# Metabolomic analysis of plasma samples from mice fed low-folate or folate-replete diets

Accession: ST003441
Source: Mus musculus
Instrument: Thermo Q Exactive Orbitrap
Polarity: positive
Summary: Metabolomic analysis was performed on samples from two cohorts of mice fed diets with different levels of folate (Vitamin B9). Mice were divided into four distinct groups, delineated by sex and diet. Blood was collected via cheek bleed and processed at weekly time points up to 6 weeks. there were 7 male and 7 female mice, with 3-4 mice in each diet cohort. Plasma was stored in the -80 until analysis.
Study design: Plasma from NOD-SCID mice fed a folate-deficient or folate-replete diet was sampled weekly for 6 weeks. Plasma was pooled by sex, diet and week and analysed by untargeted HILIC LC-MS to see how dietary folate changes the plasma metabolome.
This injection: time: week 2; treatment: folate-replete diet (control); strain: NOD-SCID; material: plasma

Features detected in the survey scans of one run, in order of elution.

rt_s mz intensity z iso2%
418 209.056 3.0e5 - -
418 212.897 2.2e5 - -
418 980.907 1.7e5 - -
418 182.102 1.6e5 - -
418 281.142 1.6e5 - -
418 168.077 1.5e5 - -
418 283.032 1.2e5 - -
420 218.114 4.3e5 - -
420 614.180 3.2e5 - -
420 188.103 3.1e5 - -
420 870.704 2.5e5 - -
421 128.954 1.6e5 - -
421 289.041 1.4e5 - -
421 232.118 1.3e5 - -
421 173.137 1.1e5 - -
421 172.153 9.8e4 - -
421 120.066 9.7e4 - -
422 212.082 2.8e5 - -
422 212.012 2.6e5 - -
422 396.916 9.9e4 - -
422 170.056 9.0e4 - -
423 217.155 9.0e5 1 -
423 166.072 6.9e5 - -
423 212.033 9.1e4 - -
424 129.102 7.3e5 - -
424 835.118 3.2e5 - -
424 212.112 1.7e5 - -
424 341.173 1.6e5 - -
424 362.228 1.0e5 - -
424 140.082 9.6e4 - -
424 100.112 7.7e4 - -
425 870.560 1.9e5 - -
425 759.015 1.8e5 - -
425 981.051 1.6e5 - -
425 745.255 1.4e5 - -
425 394.189 9.3e4 - -
427 84.081 5.6e5 - -
428 118.081 4.9e5 - -
428 215.035 1.9e5 - -
428 90.066 1.1e5 - -
429 168.069 6.0e5 - -
429 184.108 2.5e5 - -
429 84.508 2.3e5 - -
429 657.203 2.0e5 - -
429 87.511 1.6e5 - -
429 273.048 1.4e5 - -
429 257.186 1.4e5 - -
429 627.533 1.1e5 - -
429 226.180 1.0e5 - -
429 216.123 1.0e5 - -
429 219.174 9.4e4 - -
429 217.082 8.4e4 - -
430 283.126 4.8e5 - -
430 262.091 4.7e5 - -
430 257.074 4.4e5 - -
430 835.218 3.9e5 - -
430 125.090 3.5e5 - -
430 178.107 3.1e5 - -
430 165.088 2.6e5 - -
430 872.027 2.3e5 - -
430 988.499 2.0e5 - -
430 80.049 2.0e5 - -
430 878.664 1.9e5 - -
430 72.064 1.7e5 - -
430 373.138 1.6e5 - -
430 396.168 1.6e5 - -
430 422.184 1.5e5 - -
430 447.347 1.3e5 - -
430 986.495 1.2e5 - -
430 731.260 1.1e5 - -
430 815.632 1.1e5 - -
430 154.086 1.0e5 - -
430 217.034 8.1e4 - -
431 927.574 9.4e5 - -
431 162.050 7.0e5 - -
431 221.034 3.0e5 - -
431 171.090 2.4e5 - -
431 356.218 2.3e5 - -
431 763.593 2.2e5 - -
431 317.111 1.7e5 - -
431 393.290 1.6e5 - -
431 296.079 1.5e5 - -
431 223.033 1.4e5 - -
431 90.066 1.3e5 - -
431 303.968 1.2e5 - -
431 244.118 1.2e5 - -
431 170.085 1.2e5 - -
431 501.300 1.0e5 - -
431 87.175 9.4e4 - -
431 92.732 8.2e4 - -
433 273.041 6.1e5 - -
433 159.113 4.8e5 - -
433 96.081 3.9e5 - -
433 232.014 3.1e5 - -
433 212.109 2.4e5 - -
433 275.039 2.3e5 - -
433 879.109 2.0e5 - -
433 193.095 2.0e5 - -
433 84.396 1.9e5 - -
433 374.213 1.8e5 - -
433 739.268 1.6e5 - -
433 207.019 1.5e5 - -
433 981.591 1.5e5 - -
433 202.065 1.4e5 - -
433 362.138 1.3e5 - -
433 198.113 1.1e5 - -
433 196.064 1.1e5 - -
433 298.161 1.0e5 - -
433 925.572 1.0e5 - -
433 171.109 9.8e4 - -
433 87.044 9.4e4 - -
434 927.797 4.4e5 - -
434 873.278 3.0e5 - -
434 176.128 2.9e5 - -
434 76.088 1.8e5 - -
434 73.078 1.7e5 - -
434 524.216 1.5e5 - -
434 234.012 1.4e5 - -
434 301.111 1.2e5 - -
434 384.221 1.0e5 - -
434 146.977 1.0e5 - -
434 237.196 9.6e4 - -
435 118.052 4.4e5 - -
435 123.097 4.3e5 - -
435 197.129 4.0e5 - -
435 878.440 2.8e5 - -
435 252.087 1.7e5 - -
435 314.139 1.5e5 - -
435 272.151 1.3e5 - -
435 988.249 1.1e5 - -
436 101.060 7.2e5 - -
436 118.082 6.2e5 - -
436 926.905 4.2e5 - -
436 876.551 3.2e5 3 -
436 981.926 2.1e5 - -
436 86.951 1.2e5 - -
436 136.062 1.1e5 - -
436 222.097 1.1e5 - -
437 227.139 8.4e5 - -
437 187.108 4.8e5 - -
437 876.772 4.7e5 - -
437 500.297 4.4e5 - -
437 876.662 4.0e5 - -
437 207.063 1.1e5 - -
438 834.516 9.1e5 - -
438 834.716 7.0e5 - -
438 306.081 5.4e5 - -
438 834.416 5.4e5 2 -
438 981.480 3.1e5 - -
438 835.318 1.6e5 - -
438 249.127 1.5e5 - -
438 109.076 1.5e5 - -
438 244.094 1.1e5 - -
440 893.289 5.3e5 - -
440 872.992 3.3e5 - -
440 158.045 2.8e5 - -
440 197.053 2.4e5 - -
440 986.369 1.7e5 - -
440 271.092 1.5e5 - -
440 757.554 1.3e5 - -
440 783.509 8.6e4 - -
441 927.017 9.9e5 3 -
441 893.004 7.1e5 - -
441 284.099 6.7e5 1 -
441 175.071 4.2e5 - -
441 322.054 2.9e5 - -
441 127.050 2.5e5 - -
441 252.048 1.9e5 - -
441 130.050 1.9e5 - -
441 99.055 8.5e4 - -
442 893.433 5.0e5 - -
442 835.017 4.2e5 - -
442 893.576 3.1e5 - -
442 116.103 3.0e5 - -
442 210.899 1.2e5 - -
442 171.138 1.1e5 - -
442 208.191 1.0e5 - -
442 234.918 9.7e4 - -
443 116.038 5.2e5 - -
443 876.996 3.7e5 - -
443 878.776 2.5e5 - -
443 136.022 2.3e5 - -
443 247.129 1.9e5 - -
443 876.438 1.7e5 - -
443 304.175 1.4e5 - -
443 107.619 1.2e5 - -
444 116.065 9.1e5 - -
444 893.719 2.9e5 - -
444 122.079 2.2e5 - -
444 986.119 1.6e5 - -
446 155.011 3.2e5 - -
446 927.907 3.2e5 - -
446 981.705 2.3e5 - -
447 116.038 9.2e5 - -
447 116.085 3.1e5 - -
447 783.756 2.9e5 - -
447 116.062 2.5e5 - -
447 834.316 1.9e5 - -
447 738.256 1.7e5 - -
447 328.162 1.7e5 - -
